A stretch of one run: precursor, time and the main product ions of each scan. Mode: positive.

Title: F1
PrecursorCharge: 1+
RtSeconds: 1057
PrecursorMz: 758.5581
data:
  184.0055: 1.000
  185.0053: 0.281
  185.9850: 0.108
  497.3417: 0.011

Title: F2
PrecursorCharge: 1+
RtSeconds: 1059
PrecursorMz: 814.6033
data:
  184.0730: 1.000
  244.8949: 0.028
  326.0862: 0.026
  502.3284: 0.229
  503.3340: 0.109
  526.3259: 0.038
  534.4921: 0.027
  678.0275: 0.026
  711.1913: 0.026
  796.5707: 0.066

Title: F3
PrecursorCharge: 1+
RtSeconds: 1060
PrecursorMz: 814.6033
data:
  502.3339: 0.128
  503.3350: 0.055
  673.6468: 0.212
  674.5383: 0.077
  754.8237: 0.056
  755.7097: 0.152
  756.5516: 1.000
  782.5778: 0.053
  796.6096: 0.115
  797.5130: 0.071

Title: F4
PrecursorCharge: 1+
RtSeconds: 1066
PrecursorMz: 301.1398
data:
  121.1048: 0.028
  177.1685: 0.037
  240.2128: 0.727
  241.0865: 0.032
  245.1182: 0.030
  255.2057: 0.027
  259.2099: 0.046
  273.2110: 0.031
  283.0968: 0.095
  301.1358: 1.000

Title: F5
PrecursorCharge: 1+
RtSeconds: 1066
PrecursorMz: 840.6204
data:
  183.9728: 0.233
  556.1492: 0.178
  657.4333: 0.153
  780.5291: 0.460
  781.3979: 1.000
  782.4395: 0.314
  804.5319: 0.390
  805.6296: 0.128
  808.6020: 0.485
  822.7292: 0.294

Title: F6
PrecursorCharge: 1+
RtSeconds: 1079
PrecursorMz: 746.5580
data:
  183.9808: 1.000
  184.9600: 0.274
  185.9929: 0.086
  362.2324: 0.021
  385.2690: 0.016
  611.6215: 0.019
  621.4816: 0.016
  622.5212: 0.126
  728.5859: 0.025
  729.5397: 0.017

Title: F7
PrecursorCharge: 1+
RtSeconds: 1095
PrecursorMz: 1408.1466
data:
  685.5006: 0.028
  686.5546: 0.035
  703.5774: 0.911
  704.5259: 1.000
  705.5059: 0.220
  717.5261: 0.033
  718.5328: 0.040
  886.6055: 0.525
  887.5789: 0.727
  888.5437: 0.194

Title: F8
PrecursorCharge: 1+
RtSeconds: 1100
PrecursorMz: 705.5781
data:
  124.9995: 0.035
  184.0730: 1.000
  185.0767: 0.270
  186.0775: 0.117

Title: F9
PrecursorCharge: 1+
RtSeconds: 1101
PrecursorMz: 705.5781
data:
  184.0009: 1.000
  184.9798: 0.286
  186.0292: 0.089
  686.5461: 0.037
  687.5215: 0.131

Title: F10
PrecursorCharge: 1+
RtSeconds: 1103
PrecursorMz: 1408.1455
data:
  367.0448: 0.018
  686.5282: 0.033
  703.5298: 0.859
  704.5724: 1.000
  705.5465: 0.303
  717.5792: 0.038
  718.5535: 0.045
  886.5623: 0.501
  887.5911: 0.702
  888.5743: 0.280

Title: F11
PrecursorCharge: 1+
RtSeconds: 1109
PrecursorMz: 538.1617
data:
  281.0708: 0.081
  282.0398: 0.044
  283.0812: 0.110
  299.1136: 0.018
  300.1494: 0.016
  301.2099: 0.022
  504.1664: 0.042
  505.0959: 0.396
  520.2237: 0.083
  521.1255: 1.000

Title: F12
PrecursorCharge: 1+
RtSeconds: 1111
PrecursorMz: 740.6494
data:
  183.9648: 1.000
  184.9459: 0.269
  185.9659: 0.100
  599.4787: 0.049
  710.6645: 0.093
  711.4078: 0.012
  721.6548: 0.024
  722.5604: 0.163

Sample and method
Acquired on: LTQ Velos ETD
Study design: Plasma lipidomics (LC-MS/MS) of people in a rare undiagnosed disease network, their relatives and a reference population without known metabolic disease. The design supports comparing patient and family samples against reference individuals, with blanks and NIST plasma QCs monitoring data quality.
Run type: pooled QC
Method: LC-MS/MS lipidomics positive mode
Dataset: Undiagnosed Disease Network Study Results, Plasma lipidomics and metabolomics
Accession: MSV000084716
